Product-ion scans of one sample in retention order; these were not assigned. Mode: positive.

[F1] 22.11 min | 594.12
{"mz_values": [323.357, 421.356, 435.446, 447.411, 449.483, 463.174, 519.389, 531.575, 533.384, 535.437, 547.347, 548.454, 549.356, 557.508, 561.388, 562.339, 575.448, 576.438],
 "intensity_values": [75, 75, 65, 127, 91, 141, 71, 87, 126, 96, 273, 90, 155, 70, 307, 112, 999, 221]}

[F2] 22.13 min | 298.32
{"mz_values": [169.074, 181.203, 186.935, 209.067, 221.098, 225.274, 241.230, 251.134, 253.178, 254.231, 262.278, 265.287, 266.115, 268.941, 271.161, 279.232, 280.288, 281.089],
 "intensity_values": [108, 65, 205, 80, 86, 132, 65, 109, 111, 74, 75, 167, 68, 85, 193, 999, 409, 164]}

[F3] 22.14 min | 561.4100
{"mz_values": [389.293, 393.350, 440.506, 445.201, 500.568, 501.561, 503.190, 504.284, 514.401, 516.343, 517.482, 528.532, 529.395, 530.248, 532.249, 542.448, 543.473, 544.567],
 "intensity_values": [182, 247, 329, 153, 163, 437, 647, 129, 343, 203, 258, 147, 441, 159, 535, 692, 999, 252]}

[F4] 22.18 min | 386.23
{"mz_values": [273.147, 287.166, 288.328, 295.228, 297.357, 320.950, 322.049, 324.380, 341.332, 345.111, 349.011, 350.031, 351.147, 353.283, 355.380, 358.164, 367.199, 369.329],
 "intensity_values": [134, 328, 86, 80, 114, 76, 309, 999, 75, 82, 137, 544, 87, 161, 92, 176, 257, 271]}

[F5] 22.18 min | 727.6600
{"mz_values": [305.217, 373.275, 430.168, 433.226, 477.233, 509.259, 555.296, 607.237, 609.334, 623.411, 653.206, 654.273, 655.286, 667.617, 699.283, 700.300, 708.696, 709.655],
 "intensity_values": [61, 105, 85, 64, 65, 90, 69, 63, 109, 226, 366, 112, 139, 83, 999, 341, 82, 74]}

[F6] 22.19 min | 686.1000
{"mz_values": [403.452, 413.305, 429.069, 430.320, 437.169, 559.495, 627.530, 640.675, 641.623, 653.586, 654.522, 655.471, 656.393, 657.352, 666.598, 667.645, 668.568, 669.476],
 "intensity_values": [420, 368, 237, 277, 343, 223, 547, 305, 342, 616, 388, 283, 369, 298, 246, 999, 767, 484]}

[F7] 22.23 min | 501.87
{"mz_values": [331.237, 369.352, 375.368, 415.471, 421.480, 441.345, 443.322, 445.060, 454.365, 455.350, 456.257, 457.357, 471.185, 472.565, 473.317, 482.403, 483.437, 484.494],
 "intensity_values": [82, 87, 104, 85, 101, 103, 228, 83, 99, 247, 121, 397, 105, 180, 217, 330, 999, 151]}

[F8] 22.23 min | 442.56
{"mz_values": [134.999, 170.916, 315.249, 316.274, 363.332, 369.239, 381.224, 382.362, 383.313, 385.355, 399.338, 409.225, 410.252, 411.360, 413.424, 423.292, 424.240, 425.127],
 "intensity_values": [100, 109, 999, 253, 85, 77, 204, 101, 151, 131, 293, 270, 122, 88, 98, 153, 167, 236]}

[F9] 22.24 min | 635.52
{"mz_values": [305.239, 329.300, 353.426, 357.279, 421.732, 489.305, 519.322, 575.799, 577.398, 588.486, 589.367, 590.419, 602.489, 603.537, 604.704, 616.723, 617.475, 618.441],
 "intensity_values": [286, 350, 390, 382, 268, 261, 261, 385, 311, 278, 385, 312, 399, 705, 372, 921, 999, 420]}

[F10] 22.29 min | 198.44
{"mz_values": [121.963, 123.006, 125.124, 137.999, 139.024, 151.139, 152.092, 153.082, 154.164, 155.110, 164.942, 165.996, 167.089, 170.170, 171.158, 178.998, 180.153, 181.067],
 "intensity_values": [405, 177, 169, 402, 457, 299, 319, 177, 352, 200, 379, 243, 463, 179, 225, 578, 827, 999]}

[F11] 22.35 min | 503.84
{"mz_values": [221.223, 281.106, 305.211, 359.353, 389.474, 443.448, 445.296, 446.493, 457.358, 458.472, 459.507, 471.502, 472.232, 473.475, 484.473, 485.459, 486.469, 487.530],
 "intensity_values": [99, 288, 124, 91, 104, 150, 192, 86, 125, 147, 119, 221, 92, 93, 187, 999, 640, 177]}

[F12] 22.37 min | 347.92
{"mz_values": [165.153, 221.136, 221.985, 273.186, 275.144, 277.214, 287.103, 288.139, 289.257, 301.343, 302.326, 303.252, 313.052, 315.314, 319.234, 329.218, 330.345, 331.351],
 "intensity_values": [166, 157, 190, 154, 229, 132, 321, 176, 426, 220, 213, 472, 150, 255, 210, 999, 737, 250]}

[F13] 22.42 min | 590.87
{"mz_values": [307.283, 461.521, 517.488, 527.345, 529.458, 531.452, 532.467, 543.504, 544.482, 545.534, 557.421, 558.375, 559.529, 560.667, 561.548, 571.513, 572.505, 573.524],
 "intensity_values": [76, 66, 83, 75, 129, 287, 67, 218, 95, 181, 133, 79, 114, 74, 97, 999, 469, 283]}

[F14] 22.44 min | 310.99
{"mz_values": [235.178, 236.205, 237.244, 238.100, 250.119, 251.080, 252.170, 253.132, 264.162, 265.207, 266.180, 267.223, 278.169, 279.204, 281.335, 282.185, 293.236, 294.171],
 "intensity_values": [148, 119, 177, 139, 115, 223, 110, 251, 192, 289, 130, 179, 251, 710, 109, 105, 999, 208]}

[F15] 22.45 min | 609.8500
{"mz_values": [421.415, 449.386, 463.507, 477.468, 497.311, 548.410, 549.410, 551.396, 562.548, 563.413, 565.330, 573.571, 576.378, 577.419, 578.376, 590.496, 591.444, 592.466],
 "intensity_values": [127, 151, 312, 167, 154, 140, 185, 193, 167, 208, 145, 149, 348, 999, 128, 904, 945, 205]}

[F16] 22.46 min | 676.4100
{"mz_values": [393.401, 447.500, 531.474, 561.585, 563.816, 585.495, 615.558, 617.531, 629.500, 631.566, 632.616, 643.527, 644.481, 645.566, 657.601, 658.516, 659.626, 666.001],
 "intensity_values": [512, 188, 189, 233, 204, 191, 420, 604, 465, 304, 197, 384, 273, 575, 875, 999, 834, 216]}

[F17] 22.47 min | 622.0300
{"mz_values": [339.188, 365.328, 475.516, 491.466, 505.372, 533.409, 559.440, 561.474, 562.391, 563.341, 574.644, 575.470, 576.541, 589.448, 602.677, 603.542, 604.457, 620.472],
 "intensity_values": [164, 167, 209, 166, 157, 179, 159, 252, 223, 309, 201, 327, 198, 409, 842, 999, 478, 232]}

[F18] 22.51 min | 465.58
{"mz_values": [307.206, 349.317, 377.338, 390.332, 391.406, 403.386, 405.275, 406.325, 407.327, 419.368, 420.292, 421.458, 432.740, 433.415, 434.345, 447.415, 448.396, 452.354],
 "intensity_values": [73, 72, 93, 160, 80, 68, 114, 78, 106, 201, 141, 129, 102, 999, 410, 701, 603, 80]}

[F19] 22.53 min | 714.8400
{"mz_values": [365.274, 371.222, 413.274, 601.349, 602.430, 603.481, 624.319, 655.505, 656.641, 657.610, 667.405, 668.540, 669.520, 681.335, 683.464, 695.624, 696.536, 697.534],
 "intensity_values": [439, 267, 492, 345, 254, 282, 347, 694, 281, 338, 359, 279, 302, 573, 521, 632, 659, 999]}

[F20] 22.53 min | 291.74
{"mz_values": [109.132, 159.953, 166.007, 173.042, 216.126, 217.225, 221.067, 228.118, 232.292, 236.840, 248.088, 259.272, 261.224, 263.189, 268.119, 273.078, 273.903, 275.047],
 "intensity_values": [164, 165, 750, 207, 280, 285, 297, 144, 173, 227, 240, 368, 202, 834, 178, 742, 620, 999]}

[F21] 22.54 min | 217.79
{"mz_values": [80.936, 82.898, 107.055, 120.055, 123.055, 124.880, 129.006, 135.105, 157.188, 161.077, 172.104, 173.053, 185.002, 189.237, 190.899, 199.063, 200.142, 202.122],
 "intensity_values": [193, 269, 419, 222, 230, 322, 313, 338, 522, 179, 252, 368, 726, 183, 179, 959, 999, 478]}

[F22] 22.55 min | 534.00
{"mz_values": [377.149, 391.395, 417.404, 473.428, 475.451, 486.785, 487.541, 488.336, 489.390, 500.763, 501.513, 502.409, 503.385, 505.350, 514.594, 515.464, 516.350, 517.341],
 "intensity_values": [217, 145, 144, 368, 360, 185, 340, 316, 187, 163, 216, 145, 151, 139, 413, 976, 999, 406]}

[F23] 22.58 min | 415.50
{"mz_values": [170.950, 171.995, 188.950, 190.046, 295.305, 301.136, 302.125, 303.145, 327.014, 355.245, 357.199, 382.409, 383.387, 396.466, 397.371, 398.278],
 "intensity_values": [89, 49, 107, 65, 26, 450, 999, 176, 29, 41, 37, 20, 53, 66, 126, 21]}

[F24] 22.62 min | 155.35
{"mz_values": [55.911, 58.012, 73.035, 83.070, 85.036, 92.957, 94.923, 96.996, 98.933, 109.092, 110.029, 111.034, 112.081, 119.061, 123.009, 127.060, 137.010, 138.071],
 "intensity_values": [45, 69, 61, 40, 32, 72, 169, 69, 163, 322, 109, 104, 50, 95, 78, 999, 705, 47]}

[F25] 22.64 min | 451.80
{"mz_values": [279.239, 305.181, 321.236, 376.459, 377.365, 391.383, 393.323, 394.442, 405.327, 406.352, 407.434, 408.387, 419.362, 420.400, 432.317, 433.404, 434.429, 435.328],
 "intensity_values": [93, 173, 91, 127, 189, 181, 210, 96, 324, 99, 166, 90, 834, 212, 333, 999, 450, 118]}

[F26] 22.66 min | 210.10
{"mz_values": [97.961, 133.105, 138.107, 139.083, 147.126, 149.143, 151.027, 153.199, 163.160, 164.148, 165.080, 167.213, 177.110, 179.062, 181.214, 191.157, 192.242, 193.102],
 "intensity_values": [141, 191, 115, 130, 122, 191, 254, 220, 285, 112, 203, 144, 486, 155, 128, 999, 355, 302]}

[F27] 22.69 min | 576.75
{"mz_values": [305.234, 407.288, 455.395, 456.403, 487.403, 495.327, 503.418, 515.478, 517.472, 529.440, 530.364, 531.516, 543.490, 544.411, 545.534, 557.518, 558.579, 559.442],
 "intensity_values": [63, 62, 410, 138, 88, 99, 70, 104, 248, 134, 64, 187, 156, 66, 99, 999, 200, 120]}

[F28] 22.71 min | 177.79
{"mz_values": [88.953, 114.904, 119.159, 131.135, 132.942, 135.042, 149.046, 159.081, 160.063, 160.927, 162.993],
 "intensity_values": [32, 56, 50, 30, 84, 49, 999, 348, 282, 44, 58]}

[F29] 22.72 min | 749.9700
{"mz_values": [477.395, 479.334, 493.159, 602.662, 603.604, 631.009, 631.790, 689.439, 691.444, 702.679, 703.523, 704.682, 705.499, 716.706, 717.632, 730.560, 731.539, 732.572],
 "intensity_values": [204, 176, 164, 163, 243, 155, 224, 224, 187, 160, 286, 164, 279, 235, 886, 516, 999, 305]}

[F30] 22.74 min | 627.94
{"mz_values": [345.127, 552.455, 553.446, 567.265, 568.355, 569.336, 580.548, 581.585, 583.509, 591.378, 594.480, 595.413, 597.292, 599.364, 608.499, 609.425, 610.503, 617.567],
 "intensity_values": [250, 196, 175, 262, 141, 249, 179, 250, 277, 175, 335, 812, 180, 141, 641, 999, 313, 135]}

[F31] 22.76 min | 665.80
{"mz_values": [365.233, 383.277, 548.414, 575.752, 597.069, 604.660, 605.411, 606.375, 607.370, 619.363, 620.329, 621.326, 633.422, 634.506, 636.237, 646.386, 647.400, 648.370],
 "intensity_values": [238, 324, 218, 182, 172, 164, 181, 178, 214, 487, 295, 350, 408, 205, 165, 594, 999, 450]}

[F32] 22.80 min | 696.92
{"mz_values": [305.162, 389.183, 413.352, 414.375, 621.477, 635.469, 636.492, 637.435, 649.531, 650.459, 651.453, 652.383, 663.542, 664.456, 665.502, 677.592, 678.502, 679.511],
 "intensity_values": [218, 44, 999, 209, 38, 47, 34, 36, 42, 43, 54, 33, 141, 50, 63, 167, 112, 99]}

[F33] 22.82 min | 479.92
{"mz_values": [365.273, 377.200, 391.270, 393.436, 405.404, 407.280, 417.433, 419.370, 421.295, 433.214, 434.478, 435.457, 447.388, 449.202, 451.366, 460.737, 461.396, 462.343],
 "intensity_values": [99, 108, 105, 83, 77, 119, 111, 215, 322, 246, 85, 92, 391, 184, 98, 393, 999, 306]}

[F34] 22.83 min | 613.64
{"mz_values": [268.198, 320.674, 331.223, 355.203, 356.132, 357.143, 358.098, 402.248, 435.908, 551.380, 553.377, 555.287, 580.647, 581.531, 594.570, 595.482, 596.628, 597.446],
 "intensity_values": [170, 451, 807, 444, 511, 888, 246, 146, 141, 203, 172, 386, 156, 452, 999, 713, 429, 147]}

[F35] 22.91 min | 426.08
{"mz_values": [301.108, 315.222, 332.235, 334.239, 337.331, 348.106, 362.042, 362.959, 365.259, 376.172, 378.321, 380.312, 381.422, 393.425, 395.403, 408.148, 409.209],
 "intensity_values": [74, 112, 28, 65, 21, 34, 248, 27, 42, 110, 152, 115, 23, 57, 26, 999, 157]}

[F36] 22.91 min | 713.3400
{"mz_values": [321.294, 413.280, 414.319, 430.176, 653.617, 655.618, 665.341, 667.466, 668.501, 679.549, 680.467, 681.469, 684.409, 693.531, 694.552, 695.579, 696.697, 711.582],
 "intensity_values": [544, 724, 525, 303, 364, 351, 266, 426, 254, 377, 301, 367, 231, 888, 938, 999, 253, 280]}

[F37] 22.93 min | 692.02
{"mz_values": [419.221, 525.469, 571.373, 574.625, 589.205, 605.651, 630.530, 631.501, 632.561, 633.554, 645.703, 647.451, 649.434, 660.546, 672.477, 673.489, 674.560, 675.533],
 "intensity_values": [255, 405, 435, 211, 207, 199, 287, 253, 252, 378, 264, 345, 236, 253, 999, 888, 560, 640]}

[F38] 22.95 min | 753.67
{"mz_values": [470.505, 611.486, 632.779, 692.718, 695.473, 709.139, 720.241, 721.184, 722.354, 723.623, 724.415, 733.833, 734.649, 735.663, 736.700, 738.880, 740.327, 743.448],
 "intensity_values": [367, 367, 490, 390, 740, 425, 804, 554, 658, 370, 477, 331, 999, 936, 587, 420, 356, 757]}

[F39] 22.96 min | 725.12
{"mz_values": [335.229, 441.433, 442.409, 443.409, 569.255, 662.830, 663.801, 665.308, 677.756, 680.413, 691.562, 692.706, 693.642, 698.328, 705.691, 706.635, 707.571, 708.565],
 "intensity_values": [221, 442, 288, 376, 245, 223, 241, 451, 310, 335, 444, 384, 490, 317, 504, 772, 999, 448]}

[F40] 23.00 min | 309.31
{"mz_values": [137.083, 183.141, 193.159, 221.039, 234.167, 236.135, 249.145, 251.226, 262.091, 263.164, 264.237, 265.185, 277.187, 279.310, 280.138, 281.243, 291.249, 292.361],
 "intensity_values": [106, 50, 57, 63, 69, 77, 107, 117, 531, 191, 59, 133, 705, 127, 340, 89, 999, 104]}

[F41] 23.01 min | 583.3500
{"mz_values": [301.225, 305.274, 359.069, 470.348, 471.244, 493.367, 522.625, 525.353, 536.396, 537.386, 538.313, 539.355, 550.475, 551.400, 564.525, 565.472, 566.427, 573.526],
 "intensity_values": [223, 188, 190, 186, 241, 161, 189, 225, 242, 247, 236, 196, 289, 495, 999, 990, 258, 183]}

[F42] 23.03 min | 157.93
{"mz_values": [53.969, 72.036, 78.936, 81.939, 88.969, 97.099, 102.044, 110.994, 112.072, 115.073, 123.106, 125.123, 127.955, 130.053, 139.015, 140.058, 141.066, 149.095],
 "intensity_values": [33, 64, 51, 105, 478, 30, 41, 54, 46, 55, 25, 34, 27, 999, 123, 56, 67, 25]}

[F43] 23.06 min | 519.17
{"mz_values": [363.377, 403.132, 416.391, 459.436, 460.385, 461.337, 472.664, 474.414, 475.391, 476.413, 483.513, 487.408, 488.479, 490.544, 491.284, 500.518, 501.457, 502.597],
 "intensity_values": [129, 136, 143, 115, 125, 220, 138, 288, 232, 144, 121, 370, 240, 169, 199, 999, 959, 592]}

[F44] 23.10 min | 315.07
{"mz_values": [134.895, 187.199, 203.055, 212.150, 223.174, 247.088, 253.100, 254.062, 255.200, 269.193, 270.333, 271.224, 279.248, 283.205, 284.198, 287.189, 296.316, 297.141],
 "intensity_values": [187, 579, 252, 137, 122, 161, 182, 207, 228, 256, 207, 225, 175, 135, 166, 135, 534, 999]}

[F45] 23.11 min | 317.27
{"mz_values": [226.232, 229.237, 239.143, 245.184, 246.028, 259.190, 260.171, 261.249, 271.240, 272.170, 273.302, 281.312, 285.235, 290.175, 298.349, 299.263, 300.260, 308.184],
 "intensity_values": [167, 138, 109, 214, 110, 206, 184, 115, 181, 128, 179, 126, 437, 145, 620, 999, 422, 204]}

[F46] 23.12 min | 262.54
{"mz_values": [135.006, 136.972, 149.917, 151.117, 152.994, 192.094, 202.259, 205.090, 216.202, 217.213, 218.266, 219.211, 232.295, 234.210, 234.981, 239.808, 244.072, 245.250],
 "intensity_values": [185, 368, 214, 190, 300, 233, 207, 198, 353, 187, 264, 246, 277, 370, 379, 184, 393, 999]}

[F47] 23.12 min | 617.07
{"mz_values": [497.239, 498.270, 526.272, 557.296, 558.283, 559.411, 569.586, 570.473, 571.538, 572.408, 573.307, 584.244, 585.367, 597.909, 598.603, 599.415, 600.340, 608.080],
 "intensity_values": [229, 138, 126, 999, 483, 239, 163, 194, 129, 126, 201, 163, 311, 238, 355, 626, 230, 125]}

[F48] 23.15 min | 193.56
{"mz_values": [119.025, 121.037, 123.085, 124.879, 132.994, 134.976, 137.126, 147.011, 149.057, 149.966, 151.053, 152.122, 165.034, 166.049, 175.092, 176.026, 177.035, 184.098],
 "intensity_values": [160, 115, 59, 183, 180, 442, 135, 126, 171, 77, 78, 58, 101, 988, 999, 114, 66, 74]}

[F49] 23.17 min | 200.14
{"mz_values": [68.893, 93.115, 101.999, 111.088, 125.069, 137.095, 143.072, 145.088, 152.938, 154.055, 163.148, 164.180, 165.141, 167.049, 171.105, 181.140, 182.129, 183.150],
 "intensity_values": [75, 122, 72, 509, 74, 99, 76, 72, 110, 64, 355, 100, 65, 159, 76, 999, 371, 339]}

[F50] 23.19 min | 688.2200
{"mz_values": [301.245, 303.885, 345.030, 421.428, 467.243, 497.145, 572.609, 627.320, 628.238, 629.325, 634.439, 641.974, 642.695, 643.718, 644.425, 657.422, 669.260, 670.264],
 "intensity_values": [330, 597, 340, 319, 316, 327, 416, 314, 381, 797, 814, 607, 541, 999, 364, 446, 445, 521]}

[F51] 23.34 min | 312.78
{"mz_values": [221.114, 222.008, 223.180, 250.069, 251.156, 252.273, 253.286, 255.302, 266.242, 267.306, 268.185, 269.287, 276.162, 280.251, 281.212, 282.049, 294.143, 295.241],
 "intensity_values": [33, 156, 37, 267, 75, 51, 73, 50, 33, 43, 103, 54, 42, 154, 45, 62, 999, 215]}

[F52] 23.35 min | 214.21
{"mz_values": [111.072, 123.066, 124.992, 138.123, 139.109, 155.109, 158.044, 166.132, 167.108, 168.104, 169.045, 177.114, 181.033, 183.161, 186.204, 195.153, 196.251, 197.025],
 "intensity_values": [61, 112, 115, 54, 105, 147, 92, 66, 107, 138, 176, 197, 984, 149, 105, 999, 686, 229]}

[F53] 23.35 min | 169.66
{"mz_values": [68.961, 94.959, 107.146, 109.056, 111.011, 112.025, 113.059, 123.050, 124.078, 125.075, 126.125, 127.081, 136.984, 141.033, 142.028, 150.944, 152.015],
 "intensity_values": [36, 42, 30, 68, 36, 61, 36, 113, 45, 27, 23, 44, 73, 165, 37, 999, 596]}

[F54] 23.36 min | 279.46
{"mz_values": [163.113, 165.001, 191.122, 201.119, 205.198, 207.179, 219.154, 221.188, 232.286, 233.151, 234.042, 235.186, 236.226, 247.213, 249.234, 260.192, 261.140, 262.262],
 "intensity_values": [166, 126, 105, 104, 96, 174, 217, 999, 95, 270, 115, 303, 112, 106, 331, 131, 843, 116]}

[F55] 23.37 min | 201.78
{"mz_values": [108.051, 127.085, 129.121, 130.894, 133.160, 139.106, 143.155, 144.070, 145.121, 157.079, 158.197, 159.093, 168.994, 173.079, 174.186, 183.052, 184.033, 185.115],
 "intensity_values": [308, 85, 140, 59, 60, 68, 65, 81, 155, 140, 133, 171, 469, 340, 133, 999, 821, 95]}

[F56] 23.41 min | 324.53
{"mz_values": [235.162, 248.233, 249.181, 251.255, 261.185, 263.307, 265.301, 277.183, 278.098, 279.280, 280.246, 291.270, 292.278, 293.307, 294.199, 305.234, 306.270, 307.232],
 "intensity_values": [156, 227, 246, 118, 143, 156, 211, 356, 185, 168, 114, 700, 229, 160, 149, 999, 435, 146]}

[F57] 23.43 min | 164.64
{"mz_values": [94.968, 103.027, 104.920, 105.858, 106.910, 107.962, 109.034, 119.067, 120.020, 120.911, 123.043, 132.963, 136.066, 137.126, 144.065, 146.096, 147.033, 148.076],
 "intensity_values": [62, 128, 168, 60, 135, 68, 93, 180, 206, 507, 115, 122, 74, 94, 142, 204, 999, 61]}

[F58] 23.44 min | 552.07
{"mz_values": [395.257, 425.378, 435.350, 463.386, 465.424, 493.307, 504.506, 505.350, 506.338, 507.423, 517.417, 519.320, 520.347, 521.363, 532.542, 533.475, 534.473, 535.437],
 "intensity_values": [164, 221, 166, 174, 221, 245, 166, 373, 287, 371, 225, 591, 285, 402, 593, 999, 840, 481]}

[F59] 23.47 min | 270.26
{"mz_values": [109.002, 134.974, 149.104, 158.170, 165.178, 180.925, 194.052, 195.208, 211.240, 223.216, 224.166, 225.203, 226.135, 235.287, 237.123, 238.208, 251.227, 252.292],
 "intensity_values": [30, 40, 30, 31, 29, 38, 84, 33, 47, 55, 30, 36, 30, 31, 176, 41, 352, 999]}

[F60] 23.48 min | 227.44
{"mz_values": [83.059, 109.025, 111.140, 144.129, 151.127, 153.106, 167.122, 169.078, 177.035, 181.090, 191.134, 195.047, 196.178, 207.029, 208.168, 209.138, 210.184, 211.100],
 "intensity_values": [31, 39, 40, 46, 38, 31, 48, 31, 31, 32, 190, 450, 37, 31, 36, 999, 103, 35]}

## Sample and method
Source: Mus musculus
MS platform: LTQ FT
Study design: Mouse embryo tissue sections at embryonic day 12.5 or 15.5 were analysed by nanoDESI mass spectrometry with data-dependent MS/MS. Different embryonic regions (spinal cord, motor pool, limb, abdomen, trunk) and solvents were sampled, covering phospholipids and small metabolites.
This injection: material: abdomen tissue section
Study: mouse embryo tissue section nanoDESI data dependent collection
Repository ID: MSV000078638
